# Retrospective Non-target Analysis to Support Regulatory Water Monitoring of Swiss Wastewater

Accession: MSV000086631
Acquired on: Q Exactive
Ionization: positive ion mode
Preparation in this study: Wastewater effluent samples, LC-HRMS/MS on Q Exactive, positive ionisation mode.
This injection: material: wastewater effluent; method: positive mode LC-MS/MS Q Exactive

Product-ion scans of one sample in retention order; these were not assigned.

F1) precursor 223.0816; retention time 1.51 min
≤ 8 %:
58.0655	93.0098	119.0504	128.8425	135.1718	159.9698	205.1582
8–33 %:
120.0524	179.1265
> 33 %:
149.0237

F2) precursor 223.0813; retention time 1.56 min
≤ 8 %:
87.9574	102.0888	114.9593	155.0236	176.9400	190.9255
8–33 %:
93.0697	123.8900	177.0540
> 33 %:
149.0236

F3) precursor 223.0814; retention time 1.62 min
≤ 8 %:
52.8930	89.0596
8–33 %:
58.0653
> 33 %:
149.0236

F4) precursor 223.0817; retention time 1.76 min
≤ 8 %:
176.9395
8–33 %:
120.0527
> 33 %:
149.0237

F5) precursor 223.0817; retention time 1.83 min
≤ 8 %:
83.0778	149.0605	161.9672
8–33 %:
58.0655	163.0394
> 33 %:
149.0237

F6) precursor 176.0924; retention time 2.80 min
≤ 8 %:
120.9810	130.0168	143.9971
8–33 %:
90.9769	102.9705	125.9864	176.0919
> 33 %:
84.9599	107.9670

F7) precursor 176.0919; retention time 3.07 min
≤ 8 %:
116.0707	130.0169
8–33 %:
102.9705	107.9669	125.9866	143.9971	158.0815	161.9617
> 33 %:
84.9599	176.0921

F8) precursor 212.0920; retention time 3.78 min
≤ 8 %:
194.0811
8–33 %:
128.0032	130.0002	212.0911
> 33 %:
92.0264	94.0234

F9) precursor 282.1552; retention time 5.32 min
> 33 %:
56.0498	91.0097	105.0704	150.0779	158.8789

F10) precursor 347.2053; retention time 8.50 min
8–33 %:
347.2080
> 33 %:
138.0554	289.1618

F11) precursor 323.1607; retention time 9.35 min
> 33 %:
83.0606	83.0856	86.0967	96.0683	97.0717	126.0918	128.9543	168.0163	174.1135	218.1395

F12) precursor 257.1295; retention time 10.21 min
> 33 %:
89.0172	107.0498	121.0650	133.0648	149.0597	161.0953	175.1119	185.1355	202.0442	239.1762

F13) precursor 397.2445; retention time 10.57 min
> 33 %:
59.9482	75.9302	80.9481	83.0605	117.0549	128.9548	149.0603	161.0592	397.2484

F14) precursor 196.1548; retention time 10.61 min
> 33 %:
81.0337	100.0758	128.0707	136.0757	150.0910	164.0437	168.0657	178.0869	178.1230	181.0408

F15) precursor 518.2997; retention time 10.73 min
8–33 %:
106.8972	277.1562
> 33 %:
80.9483	87.0441	89.0598	103.0393	167.1178	181.1346	198.2381	225.1593

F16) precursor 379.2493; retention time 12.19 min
8–33 %:
274.0306
> 33 %:
58.0653	80.9480	83.0602	84.0807	96.0685	98.0604	102.0914	139.0865	149.0598

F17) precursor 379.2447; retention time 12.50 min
> 33 %:
62.0603	72.0809	80.9480	83.0605	95.0864	96.0687	121.0649	124.1165	149.0606	206.7914

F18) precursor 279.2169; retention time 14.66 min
≤ 8 %:
57.0702	201.0468
> 33 %:
149.0237	219.0573
